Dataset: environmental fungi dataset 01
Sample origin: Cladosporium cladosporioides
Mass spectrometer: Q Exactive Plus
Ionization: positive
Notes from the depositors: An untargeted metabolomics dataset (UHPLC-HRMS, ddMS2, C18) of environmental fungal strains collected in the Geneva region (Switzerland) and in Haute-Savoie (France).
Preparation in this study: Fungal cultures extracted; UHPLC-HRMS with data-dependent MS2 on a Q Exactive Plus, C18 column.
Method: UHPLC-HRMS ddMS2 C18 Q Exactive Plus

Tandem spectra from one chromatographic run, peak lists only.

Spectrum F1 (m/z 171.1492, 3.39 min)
mass,rel_int
171.1494,100
89.0716,63
72.0452,58
83.0863,15
55.0551,12
148.0184,8
97.0082,7
126.9553,5
69.0706,4
144.9660,4
130.0081,4
53.9398,2
120.0239,1
128.9506,1
147.9637,1
107.0861,1
121.9501,1
111.0805,1
125.0965,1
94.0616,1
129.9530,1
88.9531,1

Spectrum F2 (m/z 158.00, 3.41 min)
mass,rel_int
125.0029,100
97.0082,47
106.9925,27
78.9978,16
139.0184,5
102.0919,5
148.0189,3
158.0031,2
121.0080,2
57.0707,2
111.0237,1
120.0240,1
130.0083,1
60.9875,1

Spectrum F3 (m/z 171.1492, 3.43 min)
mass,rel_int
171.1493,100
89.0716,54
72.0452,52
83.0863,14
55.0551,9
97.0082,8
148.0188,7
69.0707,5
130.0078,5
144.9659,3
120.0239,3
53.9398,3
126.9558,2
147.9638,2
88.9531,1
93.0580,1
129.9528,1
146.9619,1
121.9505,1
128.9508,1
111.0807,1
78.9979,1

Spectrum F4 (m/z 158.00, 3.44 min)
mass,rel_int
125.0028,100
97.0082,48
106.9925,27
78.9978,15
139.0184,4
102.0919,4
148.0185,3
158.0028,2
60.9872,2
111.0237,2
121.0079,2
57.0708,1
130.0079,1
120.0239,1

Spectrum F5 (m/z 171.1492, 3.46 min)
mass,rel_int
171.1494,100
89.0716,62
72.0452,61
83.0862,15
55.0552,9
148.0187,8
97.0082,6
126.9557,6
69.0706,5
130.0082,4
144.9666,3
129.9532,2
53.9399,1
120.0240,1
88.9532,1
147.9639,1
146.9614,1
103.9398,1
78.9977,1
135.1174,1
97.0653,1
57.0708,1

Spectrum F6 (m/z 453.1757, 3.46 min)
mass,rel_int
453.1765,100
149.0237,52
155.0706,48
193.0495,35
237.0766,15
409.1476,12
255.0864,6
111.0445,6
83.0500,6
281.0998,5
121.0283,4
55.0550,4
113.0602,3
94.9000,3

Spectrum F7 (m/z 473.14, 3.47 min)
mass,rel_int
473.1446,100
149.0236,82
193.0498,30
429.1177,27
385.0917,24
121.0287,11
359.0759,9
341.0648,9
175.0393,5
65.0393,4
139.0394,2
133.0289,1
270.1372,1
244.2424,1
138.1520,1
109.8564,1

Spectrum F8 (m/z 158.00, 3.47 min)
mass,rel_int
125.0028,100
97.0082,50
106.9925,29
78.9978,15
139.0184,5
102.0919,4
158.0028,3
148.0186,3
121.0079,2
60.9873,2
57.0708,1
111.0238,1
120.0238,1
130.0082,1

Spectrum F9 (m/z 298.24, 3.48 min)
mass,rel_int
267.9992,100
298.2375,72
284.0313,41
91.0581,41
282.0532,27
73.0474,26
225.0430,9
270.9578,8
92.0570,7
71.0100,6
149.1403,6
146.1895,6

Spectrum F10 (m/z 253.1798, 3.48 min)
mass,rel_int
217.1589,100
235.1697,63
133.1014,33
119.0860,23
121.1015,22
175.1484,21
199.1480,17
95.0860,17
97.0654,15
159.1172,15
107.0860,14
81.0706,13
93.0705,13
173.1331,12
135.1172,11
179.1063,11
147.1169,10
157.1014,9
105.0706,8
85.0654,7
109.1015,7
161.0959,7

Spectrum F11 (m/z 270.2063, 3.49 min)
mass,rel_int
217.1588,100
235.1694,91
253.1798,27
133.1014,27
121.1014,21
175.1482,14
119.0859,14
159.1171,13
199.1483,12
97.0654,10
93.0705,9
81.0706,8
147.1172,8
173.1327,8
95.0861,7
179.1071,7
107.0861,7
109.0652,4
135.1170,4
121.0652,4
127.0758,4
105.0702,3

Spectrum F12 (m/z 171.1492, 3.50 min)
mass,rel_int
171.1494,100
89.0717,56
72.0452,52
83.0862,13
55.0551,10
148.0185,8
97.0082,7
69.0706,4
144.9663,4
120.0239,3
126.9559,3
128.9511,3
130.0082,1
147.9638,1
94.0613,1
88.9531,1
111.0811,1
129.9525,1
53.9398,1
97.0652,1
121.9506,1
125.0965,1

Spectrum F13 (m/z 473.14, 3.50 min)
mass,rel_int
473.1456,100
149.0236,95
385.0931,24
193.0502,24
429.1208,22
359.0774,7
121.0289,7
341.0658,4
65.0395,3
175.0394,3

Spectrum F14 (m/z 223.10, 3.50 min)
mass,rel_int
149.0236,100
209.0119,32
177.0549,29
91.0581,11
207.0321,9
73.0476,6
121.0287,4
191.0016,3
176.9850,1
169.0350,1

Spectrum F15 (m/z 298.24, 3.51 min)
mass,rel_int
267.9982,100
284.0311,77
298.2378,74
282.0510,47
91.0581,46
226.0438,23
73.0476,17
185.0220,10
134.8552,9
140.0036,9

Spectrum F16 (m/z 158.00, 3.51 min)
mass,rel_int
125.0028,100
97.0082,54
106.9925,28
78.9978,17
139.0184,5
102.0919,3
158.0030,3
148.0186,3
60.9873,2
121.0079,2
111.0237,2
130.0080,1
57.0708,1

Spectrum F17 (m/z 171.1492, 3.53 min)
mass,rel_int
171.1494,100
89.0716,68
72.0452,58
83.0862,16
55.0551,10
148.0189,8
97.0082,8
130.0084,5
69.0706,4
144.9658,4
126.9555,4
120.0237,3
135.1167,3
88.9530,2
53.9399,1
128.9511,1
153.1274,1
95.0860,1
93.0582,1
146.9616,1
147.9624,1
67.0082,1

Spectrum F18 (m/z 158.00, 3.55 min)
mass,rel_int
125.0028,100
97.0082,52
106.9925,27
78.9978,16
139.0184,5
148.0188,3
158.0029,3
102.0919,3
111.0238,2
121.0077,2
130.0078,2
60.9875,1

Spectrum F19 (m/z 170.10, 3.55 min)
mass,rel_int
170.0966,100
128.9511,54
146.9615,45
93.0579,21
92.0503,11
55.9353,11
146.9803,7
88.9691,7
114.9719,3
128.9714,3
70.9585,2
105.9557,2
123.9660,1
111.9846,1
153.0699,1
148.9767,1
87.9452,1
113.9640,1
152.0621,1
72.9377,1
160.9772,1
131.9750,1

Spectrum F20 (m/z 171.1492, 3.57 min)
mass,rel_int
171.1494,100
89.0716,57
72.0452,54
83.0863,15
55.0552,11
148.0188,7
97.0084,7
126.9555,4
69.0708,4
130.0084,4
144.9662,3
153.1276,1
67.0078,1
128.9509,1
53.9399,1
120.0238,1
146.9613,1
88.9530,1
71.0497,1
107.0859,1
83.0499,1
147.9650,1

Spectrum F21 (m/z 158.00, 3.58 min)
mass,rel_int
125.0028,100
97.0082,47
106.9925,26
78.9978,15
139.0184,4
148.0187,3
158.0030,3
102.0919,2
111.0237,2
121.0080,2
60.9873,2
130.0083,1

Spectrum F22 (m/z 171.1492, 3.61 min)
mass,rel_int
171.1494,100
89.0716,58
72.0452,54
83.0863,16
55.0551,9
148.0185,8
97.0082,7
69.0706,5
126.9556,4
130.0081,3
120.0238,3
144.9661,3
88.9531,2
146.9613,2
53.9399,2
121.9502,1
129.9527,1
81.0706,1
128.9510,1
93.0581,1
103.9396,1
135.1167,1

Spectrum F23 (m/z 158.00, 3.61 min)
mass,rel_int
125.0029,100
97.0082,48
106.9925,27
78.9978,15
139.0183,5
148.0187,3
158.0033,3
102.0918,2
60.9873,2
111.0240,2
130.0083,1
121.0080,1
120.0241,1

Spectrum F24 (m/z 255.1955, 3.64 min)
mass,rel_int
237.1849,100
121.1014,30
219.1744,25
255.1969,20
181.1225,19
95.0860,18
109.1015,18
107.0857,15
201.1644,14
69.0707,14
81.0705,13
123.1173,11
135.1174,11
177.1643,10
161.1326,9
93.0703,8
67.0550,5
83.0863,5
85.0656,5
57.0707,4
195.1379,4
175.1487,3

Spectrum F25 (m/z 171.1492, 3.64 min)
mass,rel_int
171.1494,100
89.0716,59
72.0452,52
83.0863,15
55.0552,10
148.0186,8
97.0082,8
126.9557,3
69.0707,3
120.0238,3
130.0080,3
88.9533,3
144.9663,3
67.0092,1
147.9630,1
121.9504,1
78.9977,1
129.9524,1
57.0707,1
92.0498,1
107.0862,1
146.9613,1

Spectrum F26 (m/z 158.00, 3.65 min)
mass,rel_int
125.0028,100
97.0082,47
106.9924,27
78.9978,15
139.0182,4
158.0031,3
148.0187,3
102.0920,2
111.0235,2
130.0080,2
121.0081,1
60.9872,1

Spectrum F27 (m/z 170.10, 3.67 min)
mass,rel_int
170.0965,100
128.9510,52
146.9615,46
93.0579,17
92.0500,14
55.9353,10
146.9805,9
88.9691,6
114.9717,4
70.9585,4
105.9554,1
160.9776,1
113.9639,1
148.9771,1
128.9714,1
131.9746,1
123.9660,1
65.0395,1
72.9378,1
87.9450,1
153.0700,1
111.9849,1

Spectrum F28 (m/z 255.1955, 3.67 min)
mass,rel_int
237.1850,100
121.1013,32
219.1747,28
255.1950,27
181.1229,19
123.1173,17
95.0861,17
81.0708,16
83.0861,15
201.1635,14
69.0708,13
177.1638,8
109.1017,8
213.9232,8
107.0861,7
57.0707,6
135.1175,5
93.0703,5
167.1076,5
161.1334,5
149.0956,4
97.0655,4

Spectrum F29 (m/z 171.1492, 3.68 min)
mass,rel_int
171.1494,100
89.0716,61
72.0452,57
83.0863,16
55.0551,10
148.0186,7
97.0084,6
130.0079,5
144.9662,3
69.0705,3
88.9530,3
126.9555,3
67.0071,2
120.0238,1
53.9398,1
128.9508,1
147.9642,1
125.0965,1
94.0613,1
93.0580,1
121.9508,1
146.9612,1

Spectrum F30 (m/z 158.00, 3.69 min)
mass,rel_int
125.0028,100
97.0082,51
106.9925,29
78.9977,15
139.0183,5
148.0185,3
158.0030,2
102.0920,2
60.9872,2
121.0081,2
111.0236,2
130.0076,1

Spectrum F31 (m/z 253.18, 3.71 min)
mass,rel_int
217.1589,100
235.1695,72
133.1013,37
119.0858,26
121.1015,25
175.1482,22
95.0862,20
199.1477,18
159.1170,17
81.0707,17
107.0861,16
147.1167,14
97.0654,14
93.0704,14
179.1070,13
173.1327,11
135.1170,8
121.0648,8
85.0653,8
253.1802,8
157.1012,8
105.0701,8

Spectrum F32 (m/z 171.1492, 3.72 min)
mass,rel_int
171.1493,100
89.0716,59
72.0452,58
83.0863,12
55.0552,9
148.0186,8
97.0083,6
69.0706,4
126.9558,4
53.9400,3
130.0083,2
88.9532,2
144.9660,2
67.0088,1
147.9638,1
121.9501,1
128.9511,1
120.0237,1
107.0859,1
135.1172,1
129.9526,1
97.1018,1

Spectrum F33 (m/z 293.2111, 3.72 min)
mass,rel_int
275.2004,100
135.1171,96
93.0704,80
293.2103,59
69.0706,49
105.0706,45
79.0549,44
133.1012,44
91.0549,38
107.0862,37
239.1790,34
143.0703,33
81.0706,30
67.0550,28
173.1325,28
119.0859,25
257.1910,24
95.0861,24
97.0655,12
159.1172,11
131.0857,11
121.1013,10

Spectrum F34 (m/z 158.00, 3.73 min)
mass,rel_int
125.0028,100
97.0082,49
106.9925,29
78.9978,14
139.0184,5
148.0187,3
158.0034,3
111.0236,2
102.0919,2
121.0078,1
130.0082,1
60.9875,1

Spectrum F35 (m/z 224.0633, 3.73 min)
mass,rel_int
200.9725,100
224.0644,91
155.9749,83
177.9566,50
132.9592,32
156.9828,31
210.0115,21
114.9487,20
174.9936,18
93.0705,13
208.0340,11
165.0551,9
137.9645,6
102.9488,5
96.9382,5
153.9590,5
113.9644,4
143.0163,4
182.9626,4
209.0128,4
79.0549,4
131.9508,3

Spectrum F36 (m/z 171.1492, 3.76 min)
mass,rel_int
171.1493,100
89.0716,62
72.0452,56
83.0862,17
55.0551,12
148.0186,9
97.0083,6
69.0708,5
144.9663,5
130.0081,3
88.9531,3
126.9556,3
53.9399,2
120.0240,2
107.0857,1
146.9608,1
93.0580,1
94.0611,1
103.9401,1
148.9760,1
135.1173,1
147.9646,1

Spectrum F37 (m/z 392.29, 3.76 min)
mass,rel_int
149.0235,100
150.0270,51
71.0863,20
167.0342,18
57.0708,11
168.0377,8
72.0896,5
121.0287,5
58.0741,4
280.1621,2
114.1367,1
113.1326,1
279.1599,1
122.0324,1
392.2863,1

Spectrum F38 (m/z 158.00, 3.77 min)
mass,rel_int
125.0028,100
97.0082,47
106.9925,27
78.9978,15
139.0183,5
148.0186,3
102.0917,2
158.0032,2
60.9873,2
111.0236,1
121.0077,1
130.0080,1
63.0029,1

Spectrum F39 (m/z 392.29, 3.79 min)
mass,rel_int
149.0235,100
150.0269,50
71.0863,18
167.0339,13
57.0707,10
121.0290,6
168.0376,5
280.1634,4
72.0897,3
58.0741,2
279.1610,1
113.1327,1
65.0394,1
122.0329,1

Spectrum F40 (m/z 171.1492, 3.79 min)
mass,rel_int
171.1494,100
72.0452,55
89.0716,54
83.0863,15
55.0551,10
148.0186,8
97.0081,6
69.0707,4
130.0083,3
88.9531,3
126.9557,3
120.0239,2
147.9649,2
144.9661,1
94.0612,1
153.0906,1
121.9499,1
125.0966,1
128.9509,1
129.9525,1
97.0653,1
93.0581,1

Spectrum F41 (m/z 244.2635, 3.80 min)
mass,rel_int
244.2638,100
57.0708,13
62.0609,13
71.0863,8
85.1019,4
233.9014,1

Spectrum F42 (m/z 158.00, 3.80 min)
mass,rel_int
125.0029,100
97.0082,48
106.9925,27
78.9978,14
139.0183,5
148.0188,3
158.0033,2
111.0238,2
102.0917,2
121.0081,1
60.9873,1
130.0082,1

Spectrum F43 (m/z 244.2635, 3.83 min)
mass,rel_int
244.2639,100
62.0609,14
57.0708,14
71.0863,9
85.1018,4
74.9385,1
70.0086,1

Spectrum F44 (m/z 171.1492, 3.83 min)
mass,rel_int
171.1493,100
89.0716,57
72.0452,57
83.0862,14
55.0552,9
148.0187,8
69.0708,7
97.0082,6
126.9557,4
130.0082,3
153.1277,3
88.9531,3
144.9661,3
53.9399,3
120.0238,3
135.1172,3
95.0863,1
107.0859,1
93.0703,1
93.0580,1
78.9977,1
128.9511,1

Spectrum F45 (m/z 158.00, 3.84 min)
mass,rel_int
125.0028,100
97.0082,49
106.9925,28
78.9978,16
139.0184,5
148.0188,4
158.0031,2
102.0920,2
111.0237,2
121.0079,1
130.0082,1

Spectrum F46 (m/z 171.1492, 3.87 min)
mass,rel_int
171.1494,100
89.0716,65
72.0452,53
83.0863,16
55.0552,10
148.0186,10
97.0085,6
69.0706,4
130.0083,4
144.9660,3
120.0239,3
126.9559,2
88.9531,1
53.9398,1
103.9399,1
147.9635,1
128.9512,1
121.9503,1
107.0860,1
93.0707,1
92.0501,1
94.0611,1

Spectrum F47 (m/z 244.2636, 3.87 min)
mass,rel_int
244.2638,100
62.0609,13
57.0708,11
71.0863,7
85.1018,3

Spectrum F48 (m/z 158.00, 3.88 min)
mass,rel_int
125.0028,100
97.0082,49
106.9924,26
78.9978,15
139.0183,4
158.0030,3
148.0185,3
102.0920,2
111.0239,2
121.0079,2
60.9874,1
120.0241,1
130.0082,1
152.9977,1

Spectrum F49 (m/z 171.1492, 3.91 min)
mass,rel_int
171.1494,100
89.0716,62
72.0452,59
83.0863,13
55.0551,11
148.0187,8
97.0082,6
130.0081,4
126.9558,4
144.9660,3
53.9398,3
120.0240,3
69.0706,3
88.9530,3
135.1171,1
147.9633,1
93.0579,1
94.0611,1
78.9975,1
128.9514,1
129.9521,1
121.9500,1

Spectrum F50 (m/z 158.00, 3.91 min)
mass,rel_int
125.0029,100
97.0082,45
106.9925,26
78.9978,14
139.0184,4
158.0032,3
148.0184,2
102.0919,2
121.0078,2
111.0237,1
60.9875,1
130.0082,1

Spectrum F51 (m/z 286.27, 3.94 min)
mass,rel_int
268.2638,100
86.0607,36
100.0763,12
57.0708,11
71.0863,7
58.0659,6
85.1018,5
104.0706,2
77.0582,1

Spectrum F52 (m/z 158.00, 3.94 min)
mass,rel_int
125.0028,100
97.0082,46
106.9925,28
78.9978,15
139.0183,5
148.0189,3
102.0919,2
158.0029,2
121.0080,2
60.9874,2
120.0237,1
130.0081,1
111.0236,1

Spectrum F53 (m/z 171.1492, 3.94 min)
mass,rel_int
171.1494,100
89.0716,57
72.0452,56
83.0863,14
55.0551,10
148.0186,7
97.0083,6
69.0705,3
130.0081,3
126.9557,2
144.9662,1
78.9978,1
53.9399,1
120.0239,1
88.9532,1
147.9635,1
94.0611,1
135.1175,1
146.9605,1
103.9401,1
121.9499,1
93.0581,1

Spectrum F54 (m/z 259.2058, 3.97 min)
mass,rel_int
105.0704,100
175.1483,49
259.2059,43
241.1952,25
171.1172,12
91.0549,12
161.1327,10
81.0706,7
67.0551,7
79.0550,6
117.0703,6
97.0653,5
119.0861,5
129.0703,5
157.1013,4
69.0707,4
133.1014,4
173.1324,4
95.0861,4
93.0704,3
83.0499,3
131.0859,3

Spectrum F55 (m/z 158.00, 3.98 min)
mass,rel_int
125.0029,100
97.0082,48
106.9925,29
78.9978,15
139.0183,5
148.0186,3
102.0919,3
158.0033,2
111.0238,2
121.0082,2
130.0083,1
60.9876,1
120.0240,1

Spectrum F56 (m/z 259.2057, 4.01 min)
mass,rel_int
105.0704,100
175.1483,46
259.2056,39
241.1952,21
91.0550,13
171.1174,12
161.1322,11
67.0551,8
117.0700,7
81.0705,6
119.0858,6
97.0652,6
79.0549,5
129.0701,5
69.0706,5
83.0498,4
95.0861,4
131.0856,3
157.1011,2
175.1119,2
101.0602,2
129.0549,2

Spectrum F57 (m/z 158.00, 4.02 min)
mass,rel_int
125.0028,100
97.0082,50
106.9925,28
78.9978,15
139.0183,5
148.0187,3
158.0035,3
102.0919,2
121.0077,2
60.9872,2
111.0238,1
120.0238,1
130.0083,1
57.0708,1

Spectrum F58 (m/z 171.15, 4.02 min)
mass,rel_int
171.1493,100
89.0716,54
72.0452,52
83.0863,14
55.0552,9
148.0186,7
97.0082,5
69.0707,3
93.0533,3
94.0614,3
93.0581,3
92.0501,3
130.0079,3
88.9533,2
126.9554,2
120.0240,1
78.9978,1
107.0860,1
135.1174,1
53.9399,1
129.9533,1
144.9660,1

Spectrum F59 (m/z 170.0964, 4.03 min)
mass,rel_int
170.0966,100
93.0579,20
128.9510,17
146.9615,17
92.0501,13
55.9353,3
88.9690,2
128.9715,1
114.9718,1
65.0394,1
153.0700,1
70.9586,1

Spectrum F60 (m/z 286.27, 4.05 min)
mass,rel_int
268.2637,100
100.0763,19
86.0608,14
58.0660,5
57.0708,5
71.0864,4
70.0658,3
56.0504,1

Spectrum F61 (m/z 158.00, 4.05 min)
mass,rel_int
125.0029,100
97.0082,46
106.9925,25
78.9978,14
139.0183,5
148.0186,3
158.0029,3
102.0919,2
121.0080,2
111.0238,2
130.0083,2
60.9875,1
120.0240,1

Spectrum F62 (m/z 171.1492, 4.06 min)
mass,rel_int
171.1494,100
89.0716,62
72.0452,53
83.0863,15
55.0552,10
148.0187,7
97.0081,6
130.0082,3
94.0612,3
120.0237,3
69.0705,3
88.9530,2
93.0579,2
126.9558,2
144.9664,2
146.9612,1
92.0502,1
93.0530,1
107.0862,1
53.9398,1
81.0704,1
129.9530,1

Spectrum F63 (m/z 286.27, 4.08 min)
mass,rel_int
268.2638,100
100.0763,15
86.0608,10
57.0709,3
71.0865,3
70.0659,3
262.8951,3
58.0660,2
77.9966,2
72.0961,2
110.0141,2
